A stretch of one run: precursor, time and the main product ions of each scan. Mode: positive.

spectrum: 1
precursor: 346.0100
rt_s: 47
MZ: [346.0053, 122.0797, 183.9885, 162.9929, 258.0742, 99.0958, 107.0895, 177.0020, 116.9509, 302.0217, 211.1147, 285.8730, 294.1843, 137.0232, 183.1078, 261.0239, 302.0582, 304.0307]
RelativeIntensity: [100, 59, 55, 53, 53, 52, 49, 49, 47, 46, 44, 43, 40, 38, 31, 31, 30, 7]

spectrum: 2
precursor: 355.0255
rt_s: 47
MZ: [355.0273, 267.0392, 136.9627, 179.0311, 312.0379, 310.0395, 152.0561, 311.2483, 195.0183, 311.0905, 249.8660, 311.0312, 285.0501, 294.0275, 269.0434, 204.0689, 316.8568, 192.0182, 116.9703, 269.0206, 313.8455, 310.0045]
RelativeIntensity: [100, 57, 56, 56, 49, 40, 36, 34, 33, 33, 32, 32, 31, 30, 29, 28, 28, 28, 25, 25, 23, 22]

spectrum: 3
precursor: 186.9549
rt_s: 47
MZ: [184.0344, 175.0320, 135.9688, 163.9715, 111.0800, 146.0591, 95.0843, 118.0629, 178.1120, 166.0117]
RelativeIntensity: [100, 92, 80, 75, 68, 64, 59, 35, 21, 17]

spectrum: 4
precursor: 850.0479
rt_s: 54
MZ: [808.0047, 183.1104, 850.0569, 776.4623, 315.0771, 684.7568, 343.0238, 675.9698, 787.0620, 367.8155, 580.9916, 316.0751, 810.0151, 745.9792, 359.0046, 764.9885, 689.0761, 811.9399, 526.8923, 571.9373, 776.3127, 688.1997]
RelativeIntensity: [100, 67, 52, 52, 44, 44, 41, 38, 36, 35, 32, 31, 31, 30, 28, 28, 22, 22, 19, 19, 12, 5]

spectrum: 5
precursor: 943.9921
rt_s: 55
MZ: [943.9949, 690.4648, 846.9308, 426.9152, 701.0991, 823.0461, 547.0778, 561.9827, 782.8345, 742.9904, 700.0467, 746.5114, 791.9382, 478.1666, 144.0669, 615.1014, 616.9813, 854.0908, 553.0082, 614.9240, 471.0381, 842.8916]
RelativeIntensity: [100, 12, 11, 11, 11, 10, 10, 10, 9, 8, 8, 8, 8, 8, 8, 7, 7, 7, 7, 7, 6, 4]

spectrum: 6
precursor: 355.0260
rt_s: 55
MZ: [311.0300, 355.0244, 166.0219, 196.0304, 268.0594, 195.0602, 164.9197, 197.0796, 312.0588, 311.0693, 81.0708, 267.0445, 141.9914, 222.0527, 251.0047, 336.0165, 98.9533, 107.9614, 293.0226, 300.0436, 206.8642, 185.0334]
RelativeIntensity: [100, 77, 52, 52, 51, 48, 45, 43, 42, 41, 41, 38, 37, 35, 35, 35, 34, 34, 34, 33, 32, 31]

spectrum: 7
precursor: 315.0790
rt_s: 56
MZ: [315.0836, 149.0617, 257.0818, 297.0416, 299.1043, 150.0620, 182.0386, 300.1745, 281.1432, 157.0805, 183.0432]
RelativeIntensity: [100, 41, 39, 29, 28, 27, 27, 23, 20, 19, 15]

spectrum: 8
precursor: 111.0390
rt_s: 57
MZ: [99.0140, 97.0278, 88.0231, 96.0111, 87.0037, 78.0002, 79.0166, 90.9489, 100.0300, 103.9447]
RelativeIntensity: [100, 52, 48, 48, 47, 42, 34, 33, 24, 10]

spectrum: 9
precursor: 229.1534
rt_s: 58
MZ: [149.0612, 164.1521, 84.0420, 141.9558, 97.9670, 177.9792, 193.1463, 210.0731, 183.1211, 116.0668, 165.9962, 86.0919]
RelativeIntensity: [100, 36, 35, 27, 27, 27, 26, 25, 22, 19, 14, 12]

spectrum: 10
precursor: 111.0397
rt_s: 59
MZ: [88.0221, 99.0138, 111.0416, 87.0055, 96.0072, 79.0219, 89.1022, 88.9391]
RelativeIntensity: [100, 50, 46, 41, 32, 30, 19, 9]

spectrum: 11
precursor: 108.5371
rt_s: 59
MZ: [98.5116, 96.0111, 99.0106, 90.0637, 97.5149, 99.2620]
RelativeIntensity: [100, 36, 31, 21, 21, 21]

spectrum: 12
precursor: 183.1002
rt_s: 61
MZ: [159.9709, 141.9553, 113.9668, 183.0997, 89.9412, 95.0494, 125.0607, 165.0923, 97.9726, 177.9713, 102.0899, 158.9748, 97.0640, 99.9485, 155.9763, 167.0532, 95.0843, 130.9600, 118.9415, 156.1364, 149.1748]
RelativeIntensity: [100, 69, 54, 52, 42, 32, 30, 29, 27, 27, 26, 26, 26, 25, 24, 22, 20, 20, 19, 15, 6]

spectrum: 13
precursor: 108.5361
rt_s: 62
MZ: [98.5105, 105.0136, 98.0135, 89.5006, 99.3393]
RelativeIntensity: [100, 52, 42, 37, 11]

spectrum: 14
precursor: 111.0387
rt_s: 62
MZ: [88.0210, 90.0110, 99.0119, 109.0320, 108.0172]
RelativeIntensity: [100, 72, 50, 46, 44]

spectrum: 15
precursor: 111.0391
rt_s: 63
MZ: [106.0305, 96.0072, 89.9393, 87.0037, 99.0126, 97.0248, 100.0200, 108.9676]
RelativeIntensity: [100, 82, 78, 75, 65, 64, 26, 19]

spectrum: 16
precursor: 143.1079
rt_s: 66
MZ: [143.1085, 111.0405, 125.0965, 79.0165, 115.0708, 97.0992]
RelativeIntensity: [100, 41, 34, 29, 29, 28]

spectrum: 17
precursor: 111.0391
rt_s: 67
MZ: [88.0208, 111.0379, 99.0105, 93.0328, 85.0657, 96.0091, 87.0073, 98.8939]
RelativeIntensity: [100, 99, 94, 87, 82, 81, 40, 28]

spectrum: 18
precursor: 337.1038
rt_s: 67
MZ: [337.0994, 279.0611, 227.1440, 320.1700, 317.0403, 297.0451, 223.0905, 335.1859, 301.1290, 333.8805]
RelativeIntensity: [100, 58, 54, 42, 36, 35, 32, 25, 22, 17]

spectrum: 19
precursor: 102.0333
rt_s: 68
MZ: [88.0243, 97.0267, 96.9190]
RelativeIntensity: [100, 55, 27]

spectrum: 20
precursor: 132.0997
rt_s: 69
MZ: [111.0191, 132.1029, 91.0266, 89.0629, 114.1090]
RelativeIntensity: [100, 87, 48, 47, 15]

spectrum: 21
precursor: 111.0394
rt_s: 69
MZ: [99.0146, 100.0101, 108.0172, 82.0241, 97.0111, 96.0092, 88.0209, 100.0340]
RelativeIntensity: [100, 54, 50, 47, 46, 45, 42, 42]

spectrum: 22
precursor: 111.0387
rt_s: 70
MZ: [105.0176, 88.0191, 88.9335, 99.0126, 78.0002, 90.8863, 88.0844]
RelativeIntensity: [100, 93, 92, 87, 67, 29, 16]

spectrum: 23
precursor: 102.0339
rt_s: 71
MZ: [88.0237, 97.0307, 79.0163, 84.9576, 89.0179]
RelativeIntensity: [100, 58, 35, 17, 9]

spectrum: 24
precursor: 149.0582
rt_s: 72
MZ: [149.0582, 105.0461]
RelativeIntensity: [100, 58]

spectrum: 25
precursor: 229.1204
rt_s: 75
MZ: [183.1130, 229.1188, 206.9785, 116.0720, 211.1088, 149.0589, 89.0591, 163.9637, 193.1602, 146.9613, 125.9827, 143.9977, 212.1557]
RelativeIntensity: [100, 89, 84, 79, 72, 69, 61, 61, 59, 56, 49, 41, 38]

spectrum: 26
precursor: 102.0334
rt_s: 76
MZ: [88.0231, 79.0183, 97.0306]
RelativeIntensity: [100, 53, 45]

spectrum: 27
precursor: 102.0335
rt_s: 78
MZ: [88.0220, 97.0283, 79.0166, 84.9612]
RelativeIntensity: [100, 34, 22, 8]

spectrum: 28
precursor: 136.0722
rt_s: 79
MZ: [136.0746]
RelativeIntensity: [100]

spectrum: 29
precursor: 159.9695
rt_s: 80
MZ: [159.9712, 130.9668, 131.9744, 125.9582, 125.9849, 98.9751, 117.0950, 95.0881, 141.9582, 113.9604, 134.0031, 144.0288]
RelativeIntensity: [100, 74, 52, 47, 45, 44, 43, 40, 39, 33, 33, 29]

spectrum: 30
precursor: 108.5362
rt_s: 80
MZ: [87.0056, 97.0248, 82.9956, 100.0778, 99.0285]
RelativeIntensity: [100, 67, 64, 25, 19]

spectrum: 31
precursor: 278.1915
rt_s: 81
MZ: [178.0827, 87.0445, 243.1771, 237.0441, 136.0730, 233.1304, 147.0457, 166.0731, 165.8938, 218.1126, 232.1662, 267.0611, 181.9099, 237.1144]
RelativeIntensity: [100, 76, 53, 49, 47, 47, 45, 40, 39, 38, 35, 35, 34, 29]

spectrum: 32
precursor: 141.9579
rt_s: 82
MZ: [106.0449, 84.9613, 114.0708, 107.0853, 125.0938, 97.0659]
RelativeIntensity: [100, 98, 92, 86, 73, 67]

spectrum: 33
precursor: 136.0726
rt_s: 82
MZ: [136.0761, 116.9616]
RelativeIntensity: [100, 17]

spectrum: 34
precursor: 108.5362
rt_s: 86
MZ: [98.5118, 97.5129, 105.0134, 96.0052]
RelativeIntensity: [100, 47, 43, 30]

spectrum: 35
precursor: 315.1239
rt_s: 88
MZ: [150.0646, 114.0895, 250.9446, 125.0316, 173.9916, 184.1015, 251.1462, 149.0643, 313.1446, 209.1146, 255.2012, 216.8196, 246.9111, 237.1815, 298.2348, 234.9793, 301.9886, 293.8532, 192.9004]
RelativeIntensity: [100, 57, 56, 47, 47, 47, 46, 43, 42, 40, 36, 32, 32, 31, 28, 24, 16, 13, 5]

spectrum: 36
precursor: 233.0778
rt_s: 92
MZ: [132.0997, 106.0591, 127.1119, 173.0802]
RelativeIntensity: [100, 90, 88, 79]

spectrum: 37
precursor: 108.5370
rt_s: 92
MZ: [98.5124, 96.0112, 97.5089, 89.9637, 98.9710, 99.5870]
RelativeIntensity: [100, 48, 43, 28, 11, 6]

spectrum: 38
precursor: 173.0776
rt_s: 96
MZ: [173.0764, 91.0303, 109.1004, 138.0161, 155.1019, 153.1291, 85.0675, 107.0297, 114.0904, 139.0738, 87.9761, 148.9780, 147.9220]
RelativeIntensity: [100, 78, 64, 64, 59, 53, 50, 48, 47, 44, 33, 32, 21]

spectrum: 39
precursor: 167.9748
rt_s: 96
MZ: [167.9764, 151.1002, 100.0598, 145.0564, 144.9606, 89.0609, 140.0743, 141.0548, 144.0358, 113.9625, 133.0818, 115.0260, 146.0373, 151.0745, 109.0651]
RelativeIntensity: [100, 52, 45, 42, 41, 40, 40, 38, 37, 35, 27, 21, 18, 14, 14]

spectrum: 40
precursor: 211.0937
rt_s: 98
MZ: [149.0604, 99.0501, 193.1478, 185.0846, 162.0295, 193.1191, 111.0777, 159.9913, 170.1245, 152.9445, 196.1304, 139.0760]
RelativeIntensity: [100, 56, 56, 41, 40, 40, 39, 34, 33, 32, 27, 18]

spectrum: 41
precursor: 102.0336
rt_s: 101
MZ: [88.0214, 75.0405, 97.0306]
RelativeIntensity: [100, 24, 6]

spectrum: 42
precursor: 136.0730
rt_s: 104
MZ: [136.0731, 106.5490]
RelativeIntensity: [100, 4]

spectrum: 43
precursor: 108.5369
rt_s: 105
MZ: [98.5129, 97.5129, 86.0070, 87.0018, 98.7516]
RelativeIntensity: [100, 47, 38, 37, 14]

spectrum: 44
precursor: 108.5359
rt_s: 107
MZ: [87.0055, 98.0201, 82.9973, 96.0064, 90.9488, 99.9961]
RelativeIntensity: [100, 100, 96, 76, 52, 21]

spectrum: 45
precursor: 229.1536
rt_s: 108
MZ: [229.1573, 151.0207, 86.0948, 99.0798, 211.0970, 116.0666, 205.0096, 159.1074, 150.0645]
RelativeIntensity: [100, 52, 47, 46, 46, 43, 43, 41, 36]

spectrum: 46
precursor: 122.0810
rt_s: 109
MZ: [122.0805, 102.0328, 97.0286, 91.0244, 79.0200, 100.0319, 103.0406, 88.0227, 77.9773, 111.0379]
RelativeIntensity: [100, 74, 69, 65, 62, 62, 61, 60, 19, 17]

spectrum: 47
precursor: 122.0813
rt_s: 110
MZ: [88.0239, 119.9168, 97.0266, 79.0218, 111.0392, 122.0830, 79.0536, 101.9036, 105.0705, 99.9484, 91.0246]
RelativeIntensity: [100, 90, 89, 80, 75, 75, 61, 52, 44, 28, 26]

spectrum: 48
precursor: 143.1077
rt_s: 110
MZ: [125.0953, 143.1103, 97.1045, 102.9720, 84.9612, 102.0321, 125.0605]
RelativeIntensity: [100, 75, 67, 39, 38, 35, 34]

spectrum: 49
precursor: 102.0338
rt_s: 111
MZ: [88.0233, 79.0166, 97.0287]
RelativeIntensity: [100, 60, 43]

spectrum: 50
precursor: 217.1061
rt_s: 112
MZ: [217.1037, 166.0269, 214.8541, 125.0961, 130.0446, 181.0849, 192.9474, 125.9871, 200.9934, 183.1050, 120.0780, 197.0113, 155.1108, 168.9960, 199.9576]
RelativeIntensity: [100, 68, 54, 47, 45, 44, 44, 42, 41, 39, 38, 37, 34, 34, 28]

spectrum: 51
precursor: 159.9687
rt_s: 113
MZ: [141.0932, 131.9765, 138.0488, 97.9693, 113.9603, 143.1080, 159.9713, 90.9469, 107.0811, 100.9287]
RelativeIntensity: [100, 53, 44, 41, 35, 34, 33, 32, 26, 23]

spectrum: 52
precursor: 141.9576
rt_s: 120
MZ: [125.0961, 123.0796, 115.0708, 82.0276, 97.1050]
RelativeIntensity: [100, 76, 54, 42, 40]

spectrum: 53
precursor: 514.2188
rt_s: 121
MZ: [409.1641, 432.1806, 505.2175, 148.0551, 487.7164, 506.2045, 156.1227, 496.2264, 337.0996, 283.0965, 235.0892, 326.1418, 352.9919, 311.1499, 327.0471, 368.1624, 468.0743, 512.2697, 313.0498, 331.2199, 410.0512, 505.7126]
RelativeIntensity: [100, 72, 64, 55, 54, 53, 52, 51, 50, 49, 47, 47, 47, 45, 45, 45, 45, 44, 41, 41, 41, 40]

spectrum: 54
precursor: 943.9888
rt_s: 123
MZ: [943.9877, 545.9435, 410.9654, 580.9337, 684.2518, 727.2302, 175.1132, 655.9602, 633.8841, 403.4199, 871.1918, 572.0035, 925.3510, 603.0029, 783.1122, 643.8732, 499.1844, 522.9067, 341.0529, 399.0436, 467.1800, 551.2796]
RelativeIntensity: [100, 36, 35, 35, 35, 35, 32, 30, 29, 28, 28, 26, 25, 24, 24, 24, 23, 22, 21, 21, 21, 21]

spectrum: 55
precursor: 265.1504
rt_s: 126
MZ: [256.1169, 120.0802, 175.0791, 120.1107, 149.0582, 178.0932, 223.1055, 249.1153, 189.0818, 227.0932, 128.0708, 175.1001, 201.1232, 260.0129, 221.1382]
RelativeIntensity: [100, 90, 81, 79, 79, 79, 78, 73, 63, 63, 60, 56, 55, 53, 44]

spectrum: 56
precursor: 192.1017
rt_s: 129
MZ: [192.1040, 168.0801, 147.0314, 129.0560, 169.0505, 156.1005, 157.1056, 150.9379]
RelativeIntensity: [100, 75, 54, 44, 42, 37, 33, 29]

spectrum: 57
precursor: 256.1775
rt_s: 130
MZ: [239.1454, 239.0870, 202.0520, 167.0687, 214.0189, 141.0904, 251.0300, 210.1165, 149.0535, 197.0785, 238.3008, 247.1615, 205.9076]
RelativeIntensity: [100, 45, 44, 42, 40, 39, 37, 36, 33, 31, 24, 13, 5]

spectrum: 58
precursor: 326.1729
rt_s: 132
MZ: [281.1660, 209.1320, 280.1633, 240.9809, 311.1463, 311.0762, 234.0600, 281.9070, 184.1043, 213.1609, 150.1378, 185.0766, 201.1119, 210.1019, 195.0907, 234.1178, 235.1440, 118.0866, 140.0673, 117.0885, 157.0855, 272.1268]
RelativeIntensity: [100, 89, 76, 75, 73, 72, 71, 69, 66, 62, 61, 61, 61, 58, 55, 55, 55, 54, 53, 52, 52, 48]

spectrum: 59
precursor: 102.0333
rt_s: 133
MZ: [97.0262, 90.5271, 99.5329, 88.0209, 95.0300, 84.6098]
RelativeIntensity: [100, 60, 60, 50, 49, 48]

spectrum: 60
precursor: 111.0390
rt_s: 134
MZ: [97.0268, 87.0007, 99.0125, 74.9735, 100.0281, 88.0210, 99.9366]
RelativeIntensity: [100, 63, 58, 54, 44, 40, 10]

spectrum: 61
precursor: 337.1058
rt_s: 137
MZ: [186.1221, 319.2142, 274.0191, 137.0599, 149.0582, 272.8719, 187.1378, 279.1502, 84.0421, 214.0944, 183.0647, 177.0866, 207.0587, 253.0308, 319.6974, 186.0787, 278.0585, 335.1498, 321.1315, 137.1535, 169.0789, 316.9274]
RelativeIntensity: [100, 100, 97, 90, 88, 87, 85, 83, 75, 75, 73, 70, 65, 60, 60, 58, 58, 53, 38, 37, 33, 25]

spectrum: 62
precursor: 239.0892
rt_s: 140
MZ: [239.0900, 205.1549, 235.0007, 177.0917, 114.0155, 235.0220, 163.0815, 169.0141, 196.9247, 183.0672, 132.0975]
RelativeIntensity: [100, 10, 9, 9, 9, 9, 8, 8, 6, 6, 4]

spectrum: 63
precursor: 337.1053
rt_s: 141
MZ: [337.1010, 274.1472, 251.1336, 301.9679, 205.1179, 283.0529, 201.0441, 181.1170, 308.1413, 291.0791, 307.0813, 320.2768, 226.1085, 265.1784, 137.0579, 207.0986, 320.3017, 225.1082, 299.0319, 283.1164, 322.1295]
RelativeIntensity: [100, 23, 23, 23, 22, 22, 22, 21, 21, 20, 20, 18, 17, 17, 16, 14, 14, 14, 13, 7, 4]

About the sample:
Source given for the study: Homo sapiens
Instrument: maXis
Preparation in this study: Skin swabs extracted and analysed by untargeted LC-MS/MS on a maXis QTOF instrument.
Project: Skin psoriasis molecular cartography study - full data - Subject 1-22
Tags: Skin, Psoriasis
